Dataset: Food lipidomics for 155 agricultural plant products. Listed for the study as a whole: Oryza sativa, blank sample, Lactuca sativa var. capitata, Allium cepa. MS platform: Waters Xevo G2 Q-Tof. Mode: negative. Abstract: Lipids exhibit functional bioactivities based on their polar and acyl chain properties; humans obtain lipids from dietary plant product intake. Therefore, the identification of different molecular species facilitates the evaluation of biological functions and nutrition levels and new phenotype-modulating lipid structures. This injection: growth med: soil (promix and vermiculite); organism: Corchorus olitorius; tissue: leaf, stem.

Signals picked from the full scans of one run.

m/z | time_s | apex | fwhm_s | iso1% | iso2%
1377.970 | 408 | 2.7e2 | 3 | - | -
134.035 | 408 | 2.5e2 | 3 | - | -
670.453 | 408 | 6.0e2 | 6 | - | -
219.845 | 408 | 3.7e2 | 3 | - | -
1447.975 | 408 | 3.4e2 | 2 | - | -
199.804 | 408 | 5.6e2 | 9 | - | -
672.470 | 408 | 3.8e2 | 1 | - | -
123.056 | 408 | 2.4e2 | 10 | - | -
761.506 | 409 | 4.6e2 | 3 | - | -
880.673 | 409 | 5.6e2 | 3 | - | -
299.205 | 409 | 4.2e2 | 3 | - | -
134.897 | 409 | 2.2e2 | 7 | - | -
664.519 | 410 | 6.8e2 | 6 | - | -
856.676 | 410 | 4.8e2 | 4 | 40 | -
101.933 | 410 | 4.6e2 | 2 | - | -
762.512 | 410 | 3.8e2 | 5 | - | -
142.881 | 410 | 2.8e2 | 3 | - | -
699.503 | 410 | 2.6e2 | 3 | - | -
1467.943 | 410 | 2.3e2 | 7 | - | -
694.456 | 411 | 6.1e2 | 3 | - | -
162.841 | 411 | 2.5e2 | 4 | - | -
107.021 | 412 | 3.8e2 | 4 | - | -
1378.951 | 412 | 2.3e2 | 4 | - | -
187.945 | 412 | 2.5e2 | 5 | - | -
127.053 | 412 | 1.9e2 | 5 | - | -
1448.953 | 413 | 4.6e2 | 5 | - | -
560.522 | 413 | 3.6e2 | 6 | - | -
130.041 | 413 | 2.0e2 | 3 | - | -
696.466 | 414 | 5.7e2 | 7 | - | -
695.459 | 414 | 4.4e2 | 5 | - | -
856.685 | 414 | 3.1e2 | 3 | - | -
1443.943 | 414 | 3.1e2 | 5 | - | -
134.041 | 414 | 3.0e2 | 4 | - | -
221.841 | 414 | 2.5e2 | 3 | - | -
763.606 | 414 | 3.1e2 | 4 | - | -
1062.788 | 414 | 2.1e2 | 4 | - | -
766.702 | 415 | 2.7e2 | 3 | - | -
1467.915 | 415 | 1.9e2 | 4 | - | -
195.813 | 416 | 5.0e2 | 3 | - | -
144.883 | 416 | 3.9e2 | 7 | - | -
865.632 | 417 | 7.1e2 | 4 | - | -
692.434 | 417 | 2.4e2 | 4 | - | -
587.512 | 418 | 7.1e2 | 4 | - | -
299.200 | 418 | 6.0e2 | 3 | - | -
148.049 | 418 | 3.3e2 | 4 | - | -
1038.814 | 418 | 2.8e2 | 3 | - | -
139.052 | 418 | 2.7e2 | 2 | - | -
159.977 | 418 | 2.2e2 | 9 | - | -
802.567 | 419 | 2.6e2 | 2 | - | -
952.518 | 419 | 2.2e2 | 2 | - | -
219.845 | 419 | 3.6e2 | 3 | - | -
121.038 | 419 | 4.0e2 | 2 | - | -
180.838 | 420 | 7.2e2 | 5 | - | -
142.882 | 420 | 3.8e2 | 2 | - | -
150.067 | 420 | 3.7e2 | 2 | - | -
1444.928 | 420 | 2.0e2 | 3 | - | -
982.622 | 420 | 1.9e2 | 2 | - | -
134.036 | 420 | 2.8e2 | 6 | - | -
657.546 | 420 | 2.0e2 | 3 | - | -
107.026 | 420 | 2.0e2 | 3 | - | -
144.877 | 420 | 3.6e2 | 3 | - | -
588.516 | 420 | 2.6e2 | 3 | - | -
1037.835 | 420 | 2.1e2 | 4 | - | -
754.429 | 420 | 2.0e2 | 2 | - | -
670.459 | 420 | 5.8e2 | 14 | - | -
320.712 | 420 | 4.3e2 | 3 | - | -
199.802 | 420 | 3.0e2 | 3 | - | -
322.716 | 421 | 2.6e2 | 1 | - | -
968.680 | 421 | 2.1e2 | 2 | - | -
756.449 | 421 | 2.0e2 | 4 | - | -
885.692 | 421 | 2.2e2 | 3 | - | -
643.570 | 421 | 1.8e2 | 2 | - | -
938.534 | 422 | 5.6e2 | 4 | - | -
106.043 | 422 | 3.6e2 | 5 | - | -
694.455 | 423 | 3.3e2 | 3 | - | -
1421.963 | 423 | 3.2e2 | 5 | - | -
762.468 | 423 | 2.8e2 | 5 | 57 | -
180.842 | 424 | 7.2e2 | 4 | - | -
691.442 | 424 | 5.8e2 | 3 | - | -
796.385 | 424 | 3.6e2 | 2 | 72 | -
753.435 | 424 | 1.9e2 | 4 | - | -
1233.086 | 424 | 7.2e2 | 4 | 59 | -
734.472 | 424 | 2.8e2 | 5 | - | -
714.513 | 424 | 2.6e2 | 7 | 47 | -
759.403 | 424 | 2.1e2 | 6 | - | -
641.551 | 425 | 4.8e2 | 8 | - | -
134.893 | 425 | 4.0e2 | 4 | - | -
653.504 | 425 | 3.9e2 | 5 | - | -
642.561 | 425 | 3.8e2 | 3 | - | -
778.372 | 425 | 3.3e2 | 5 | - | -
733.469 | 425 | 2.7e2 | 5 | - | -
793.391 | 425 | 5.7e2 | 5 | - | -
683.530 | 425 | 2.9e2 | 7 | - | -
709.556 | 425 | 2.0e2 | 3 | - | -
219.841 | 426 | 4.4e2 | 7 | - | -
713.501 | 426 | 4.2e2 | 7 | - | -
696.472 | 426 | 4.0e2 | 5 | - | -
636.514 | 426 | 3.4e2 | 4 | - | -
616.682 | 426 | 2.4e2 | 6 | - | -
180.839 | 426 | 6.6e2 | 3 | - | -
199.807 | 426 | 6.0e2 | 4 | - | -
915.726 | 426 | 4.6e2 | 4 | - | -
1422.951 | 426 | 2.7e2 | 9 | - | -
1451.971 | 427 | 3.0e2 | 5 | - | -
672.475 | 428 | 3.9e2 | 5 | - | -
680.552 | 429 | 4.7e2 | 3 | - | -
106.039 | 429 | 2.2e2 | 6 | - | -
643.559 | 429 | 2.0e2 | 3 | - | -
691.440 | 429 | 6.1e2 | 2 | - | -
299.200 | 429 | 6.0e2 | 7 | - | -
1445.953 | 430 | 7.0e2 | 6 | - | -
320.721 | 430 | 3.0e2 | 2 | - | -
797.642 | 430 | 2.6e2 | 4 | - | -
107.026 | 430 | 2.6e2 | 2 | - | -
939.520 | 430 | 2.5e2 | 3 | - | -
699.488 | 430 | 3.3e2 | 2 | - | -
672.468 | 431 | 6.7e2 | 8 | - | -
142.883 | 431 | 3.7e2 | 10 | - | -
124.051 | 431 | 2.9e2 | 2 | - | -
786.619 | 431 | 2.0e2 | 3 | - | -
1421.929 | 431 | 3.0e2 | 2 | - | -
255.822 | 431 | 2.4e2 | 3 | - | -
1450.977 | 431 | 6.3e2 | 5 | - | -
756.438 | 431 | 3.9e2 | 4 | - | -
121.040 | 431 | 2.5e2 | 2 | - | -
485.279 | 431 | 2.5e2 | 2 | - | -
673.466 | 432 | 5.7e2 | 2 | - | -
148.051 | 432 | 3.3e2 | 3 | - | -
101.933 | 432 | 2.6e2 | 3 | - | -
670.459 | 432 | 7.4e2 | 8 | - | -
673.483 | 432 | 3.6e2 | 4 | - | -
680.557 | 432 | 3.2e2 | 3 | - | -
698.483 | 432 | 2.8e2 | 3 | - | -
144.923 | 432 | 2.7e2 | 2 | - | -
324.714 | 432 | 2.6e2 | 2 | - | -
696.465 | 432 | 6.0e2 | 5 | - | -
1469.929 | 433 | 3.6e2 | 3 | - | -
574.523 | 433 | 1.9e2 | 2 | - | -
597.528 | 433 | 2.0e2 | 4 | - | -
159.973 | 433 | 4.4e2 | 1 | - | -
106.041 | 433 | 2.7e2 | 4 | - | -
561.523 | 434 | 3.6e2 | 3 | - | -
136.049 | 434 | 2.8e2 | 3 | - | -
187.940 | 434 | 2.7e2 | 4 | - | -
219.841 | 434 | 2.5e2 | 2 | - | -
144.881 | 434 | 4.1e2 | 2 | - | -
670.443 | 434 | 3.9e2 | 2 | - | -
896.711 | 434 | 2.8e2 | 2 | - | -
693.457 | 434 | 5.0e2 | 2 | - | -
199.800 | 434 | 3.2e2 | 2 | - | -
133.040 | 434 | 1.9e2 | 3 | - | -
819.595 | 434 | 3.8e2 | 2 | - | -
1446.962 | 435 | 4.1e2 | 4 | - | -
123.056 | 435 | 4.1e2 | 4 | - | -
479.486 | 435 | 3.2e2 | 4 | - | -
732.448 | 435 | 2.3e2 | 2 | - | -
485.286 | 435 | 2.0e2 | 3 | - | -
162.838 | 435 | 1.9e2 | 2 | - | -
818.587 | 435 | 5.8e2 | 3 | - | -
320.716 | 435 | 3.9e2 | 3 | - | -
144.885 | 435 | 2.7e2 | 4 | - | -
561.527 | 436 | 3.3e2 | 4 | - | -
937.532 | 436 | 6.5e2 | 3 | - | -
1445.952 | 436 | 4.8e2 | 3 | - | -
148.050 | 436 | 2.6e2 | 4 | - | -
694.458 | 437 | 3.8e2 | 5 | - | -
699.488 | 437 | 2.7e2 | 2 | - | -
1423.959 | 437 | 5.2e2 | 4 | 68 | -
1452.008 | 437 | 2.4e2 | 2 | - | -
159.975 | 437 | 2.2e2 | 3 | - | -
673.468 | 438 | 3.4e2 | 2 | - | -
121.039 | 438 | 2.9e2 | 1 | - | -
754.428 | 438 | 4.8e2 | 2 | - | -
1424.954 | 438 | 3.7e2 | 3 | - | -
691.432 | 438 | 3.3e2 | 3 | - | -
802.564 | 438 | 2.5e2 | 3 | - | -
148.053 | 438 | 2.4e2 | 3 | - | -
672.473 | 439 | 4.5e2 | 2 | - | -
322.713 | 439 | 3.6e2 | 9 | - | -
691.446 | 439 | 3.4e2 | 2 | - | -
733.451 | 439 | 2.4e2 | 2 | - | -
630.557 | 439 | 4.4e2 | 3 | - | -
1421.958 | 439 | 2.3e2 | 2 | - | -
952.533 | 439 | 2.0e2 | 3 | - | -
697.478 | 439 | 5.9e2 | 11 | - | -
142.882 | 439 | 3.1e2 | 1 | - | -
940.533 | 439 | 2.7e2 | 1 | - | -
938.537 | 440 | 4.1e2 | 3 | - | -
694.449 | 440 | 4.1e2 | 7 | - | -
101.932 | 440 | 2.6e2 | 3 | - | -
107.023 | 440 | 2.3e2 | 2 | - | -
884.721 | 440 | 5.8e2 | 4 | - | -
615.527 | 440 | 4.4e2 | 2 | - | -
1398.948 | 440 | 3.4e2 | 2 | - | -
1450.991 | 441 | 7.0e2 | 4 | - | -
1425.960 | 441 | 3.1e2 | 5 | - | -
144.880 | 441 | 3.0e2 | 9 | - | -
952.506 | 441 | 2.2e2 | 3 | - | -
734.472 | 441 | 3.4e2 | 4 | - | -
1425.993 | 441 | 2.9e2 | 2 | - | -
124.052 | 441 | 2.0e2 | 3 | - | -
885.724 | 441 | 1.8e2 | 2 | - | -
159.978 | 441 | 3.2e2 | 3 | - | -
221.841 | 441 | 2.2e2 | 2 | - | -
693.458 | 441 | 7.5e2 | 7 | - | -
219.845 | 442 | 4.5e2 | 2 | - | -
951.520 | 442 | 2.0e2 | 2 | - | -
1424.971 | 442 | 5.1e2 | 7 | - | -
616.541 | 442 | 3.8e2 | 2 | - | -
127.052 | 442 | 2.6e2 | 5 | - | -
134.036 | 443 | 2.6e2 | 7 | - | -
199.804 | 443 | 4.8e2 | 5 | - | -
136.054 | 443 | 2.7e2 | 4 | - | -
124.051 | 444 | 3.2e2 | 2 | - | -
673.488 | 444 | 2.2e2 | 4 | - | -
692.437 | 444 | 1.9e2 | 4 | - | -
1423.955 | 445 | 4.8e2 | 3 | - | -
734.461 | 445 | 2.8e2 | 2 | - | -
1066.844 | 445 | 3.8e2 | 2 | - | -
673.481 | 446 | 4.4e2 | 3 | - | -
162.840 | 446 | 1.9e2 | 5 | - | -
698.473 | 446 | 4.3e2 | 3 | - | -
911.726 | 446 | 4.2e2 | 4 | - | -
1451.974 | 446 | 3.5e2 | 2 | - | -
1445.948 | 446 | 3.2e2 | 6 | - | -
1397.962 | 446 | 1.9e2 | 5 | 50 | -
612.545 | 446 | 6.4e2 | 4 | - | -
697.475 | 446 | 4.0e2 | 3 | - | -
694.461 | 447 | 5.0e2 | 3 | - | -
101.936 | 447 | 2.4e2 | 4 | - | -
938.537 | 447 | 6.4e2 | 2 | - | -
691.438 | 447 | 5.6e2 | 8 | - | -
697.484 | 448 | 5.8e2 | 1 | - | -
1397.937 | 448 | 2.6e2 | 2 | - | -
106.039 | 448 | 4.3e2 | 1 | - | -
121.043 | 448 | 2.4e2 | 3 | - | -
162.836 | 448 | 1.9e2 | 3 | - | -
1450.975 | 448 | 7.2e2 | 11 | - | -
322.715 | 448 | 2.4e2 | 3 | - | -
257.820 | 448 | 2.2e2 | 2 | - | -
139.007 | 448 | 2.1e2 | 2 | - | -
697.472 | 448 | 6.8e2 | 3 | - | -
756.444 | 448 | 4.8e2 | 1 | - | -
699.491 | 448 | 4.4e2 | 3 | - | -
219.840 | 448 | 4.0e2 | 2 | - | -
144.879 | 448 | 3.3e2 | 3 | - | -
123.054 | 448 | 2.3e2 | 2 | - | -
842.588 | 449 | 1.9e2 | 3 | - | -
320.721 | 449 | 2.7e2 | 2 | - | -
320.716 | 449 | 5.0e2 | 4 | - | -
1424.985 | 449 | 4.0e2 | 2 | - | -
937.537 | 450 | 5.5e2 | 4 | - | -
121.040 | 450 | 3.4e2 | 2 | - | -
698.485 | 450 | 2.5e2 | 8 | - | -
802.554 | 450 | 2.3e2 | 3 | - | -
910.721 | 450 | 5.1e2 | 5 | - | -
732.446 | 450 | 3.3e2 | 5 | - | -
803.557 | 450 | 3.2e2 | 1 | - | -
1452.000 | 450 | 6.2e2 | 4 | - | -
696.468 | 450 | 4.4e2 | 5 | - | -
199.805 | 451 | 4.7e2 | 3 | - | -
182.838 | 451 | 2.8e2 | 2 | - | -
187.941 | 451 | 2.3e2 | 5 | - | -
136.051 | 451 | 2.3e2 | 1 | - | -
706.553 | 451 | 1.9e2 | 3 | - | -
1446.963 | 451 | 2.7e2 | 3 | - | -
123.058 | 451 | 2.6e2 | 3 | - | -
1425.957 | 451 | 2.6e2 | 4 | - | -
320.713 | 451 | 3.9e2 | 2 | - | -
148.050 | 451 | 2.3e2 | 4 | - | -
134.036 | 452 | 2.5e2 | 3 | - | -
219.850 | 452 | 2.5e2 | 2 | - | -
137.008 | 452 | 2.1e2 | 2 | - | -
615.538 | 452 | 4.1e2 | 3 | - | -
911.730 | 452 | 2.0e2 | 2 | - | -
322.719 | 452 | 4.0e2 | 4 | - | -
299.200 | 453 | 7.4e2 | 3 | - | -
672.486 | 453 | 3.3e2 | 2 | - | -
706.560 | 453 | 2.8e2 | 1 | - | -
221.843 | 453 | 2.3e2 | 4 | - | -
1448.961 | 453 | 5.3e2 | 2 | - | -
944.758 | 453 | 2.4e2 | 4 | - | -
1450.975 | 453 | 4.4e2 | 3 | - | -
954.530 | 454 | 2.9e2 | 3 | - | -
124.051 | 454 | 2.8e2 | 6 | - | -
699.504 | 454 | 7.0e2 | 1 | 28 | -
1423.972 | 454 | 2.6e2 | 3 | - | -
696.470 | 454 | 6.3e2 | 5 | - | -
1399.987 | 454 | 3.9e2 | 2 | - | -
951.528 | 454 | 3.7e2 | 3 | - | -
322.712 | 455 | 4.3e2 | 2 | - | -
195.813 | 455 | 7.2e2 | 3 | - | -
938.546 | 455 | 5.4e2 | 6 | - | -
951.512 | 455 | 5.0e2 | 4 | - | -
758.462 | 455 | 2.6e2 | 6 | - | -
1445.941 | 455 | 2.3e2 | 4 | - | -
587.508 | 455 | 2.9e2 | 2 | - | -
673.488 | 456 | 3.3e2 | 2 | - | -
939.536 | 456 | 2.7e2 | 3 | - | -
755.428 | 456 | 2.0e2 | 3 | - | -
733.458 | 456 | 3.2e2 | 2 | - | -
692.438 | 456 | 3.2e2 | 6 | - | -
159.975 | 456 | 2.5e2 | 2 | - | -
1445.972 | 456 | 2.3e2 | 7 | - | -
1399.970 | 457 | 5.2e2 | 3 | 50 | -
219.847 | 457 | 4.4e2 | 8 | - | -
101.934 | 457 | 2.6e2 | 3 | - | -
127.050 | 457 | 2.0e2 | 5 | - | -
121.046 | 457 | 1.9e2 | 2 | - | -
697.480 | 457 | 6.7e2 | 5 | - | -
672.466 | 457 | 4.7e2 | 4 | - | -
146.026 | 457 | 2.0e2 | 2 | - | -
670.454 | 457 | 5.4e2 | 4 | - | -
758.457 | 457 | 4.4e2 | 1 | - | -
601.477 | 457 | 2.0e2 | 4 | - | -
299.203 | 457 | 6.2e2 | 3 | - | -
1452.003 | 457 | 4.9e2 | 2 | 72 | -
257.824 | 457 | 2.4e2 | 2 | - | -
691.438 | 458 | 6.4e2 | 5 | - | -
723.484 | 458 | 3.6e2 | 2 | 50 | -
1095.854 | 458 | 2.5e2 | 1 | - | -
1448.975 | 458 | 6.5e2 | 3 | - | -
990.811 | 458 | 2.6e2 | 1 | - | -
694.453 | 458 | 4.9e2 | 3 | - | -
952.521 | 458 | 4.2e2 | 6 | 88 | -
320.717 | 458 | 3.3e2 | 5 | - | -
150.070 | 458 | 2.9e2 | 2 | - | -
1424.950 | 458 | 2.0e2 | 3 | - | -
134.038 | 458 | 1.9e2 | 3 | - | -
195.809 | 459 | 7.0e2 | 1 | - | -
756.455 | 459 | 3.1e2 | 2 | - | -
322.710 | 459 | 2.9e2 | 2 | - | -
137.037 | 459 | 2.4e2 | 2 | - | -
698.485 | 459 | 3.1e2 | 2 | - | -
243.899 | 459 | 2.5e2 | 4 | - | -
1524.148 | 459 | 1.9e2 | 3 | 129 | -
144.880 | 459 | 3.8e2 | 6 | - | -
1080.832 | 459 | 3.3e2 | 3 | - | -
1446.953 | 459 | 3.1e2 | 2 | - | -
123.020 | 459 | 2.1e2 | 1 | - | -
699.493 | 459 | 6.4e2 | 5 | - | -
1451.976 | 459 | 4.3e2 | 2 | - | -
199.805 | 459 | 4.1e2 | 3 | - | -
723.983 | 459 | 2.9e2 | 1 | - | -
300.208 | 459 | 2.0e2 | 2 | - | -
758.471 | 459 | 1.9e2 | 2 | - | -
221.841 | 460 | 3.8e2 | 3 | - | -
712.493 | 460 | 2.7e2 | 4 | - | -
842.598 | 460 | 2.3e2 | 2 | - | -
725.992 | 460 | 2.2e2 | 1 | - | -
106.044 | 460 | 3.1e2 | 2 | - | -
148.054 | 460 | 2.4e2 | 2 | - | -
733.445 | 460 | 1.9e2 | 2 | - | -
694.463 | 461 | 3.6e2 | 4 | - | -
255.824 | 461 | 2.2e2 | 3 | - | -
1402.001 | 461 | 2.0e2 | 3 | - | -
299.201 | 461 | 5.0e2 | 4 | - | -
732.439 | 461 | 4.7e2 | 3 | - | -
615.535 | 461 | 3.0e2 | 3 | 63 | -
123.056 | 461 | 2.8e2 | 3 | - | -
625.552 | 461 | 2.0e2 | 3 | - | -
160.972 | 461 | 1.9e2 | 2 | - | -
952.535 | 461 | 2.7e2 | 2 | - | -
162.840 | 461 | 2.0e2 | 5 | - | -
643.570 | 461 | 1.8e2 | 2 | - | -
696.471 | 461 | 6.6e2 | 6 | - | -
1448.967 | 461 | 5.8e2 | 2 | - | -
673.483 | 462 | 4.6e2 | 3 | - | -
507.504 | 462 | 1.9e2 | 2 | - | -
324.715 | 462 | 2.2e2 | 2 | - | -
697.493 | 463 | 5.3e2 | 3 | - | -
144.882 | 463 | 3.6e2 | 5 | - | -
756.458 | 463 | 3.3e2 | 1 | - | -
146.969 | 463 | 1.9e2 | 3 | - | -
136.053 | 463 | 2.8e2 | 4 | - | -
134.039 | 463 | 2.4e2 | 2 | - | -
937.533 | 463 | 6.1e2 | 3 | - | -
1524.152 | 463 | 4.0e2 | 2 | - | -
615.519 | 463 | 3.3e2 | 3 | - | -
221.846 | 464 | 2.1e2 | 3 | - | -
672.470 | 464 | 6.3e2 | 2 | - | -
110.037 | 464 | 3.4e2 | 1 | - | -
692.443 | 464 | 3.4e2 | 3 | - | -
322.715 | 464 | 3.1e2 | 3 | - | -
124.049 | 464 | 2.4e2 | 2 | - | -
952.516 | 464 | 2.0e2 | 3 | - | -
199.808 | 464 | 4.2e2 | 3 | - | -
187.939 | 465 | 2.4e2 | 3 | - | -
939.546 | 465 | 2.2e2 | 3 | - | -
1423.961 | 465 | 2.0e2 | 3 | - | -
150.070 | 465 | 2.0e2 | 1 | - | -
734.472 | 465 | 5.1e2 | 2 | - | -
694.459 | 465 | 4.6e2 | 4 | - | -
938.533 | 465 | 5.5e2 | 2 | - | -
1449.982 | 466 | 3.2e2 | 2 | - | -
826.558 | 466 | 2.3e2 | 3 | - | -
673.471 | 466 | 2.3e2 | 2 | - | -
953.524 | 466 | 2.0e2 | 2 | - | -
320.714 | 467 | 3.3e2 | 2 | - | -
107.023 | 467 | 4.9e2 | 2 | - | -
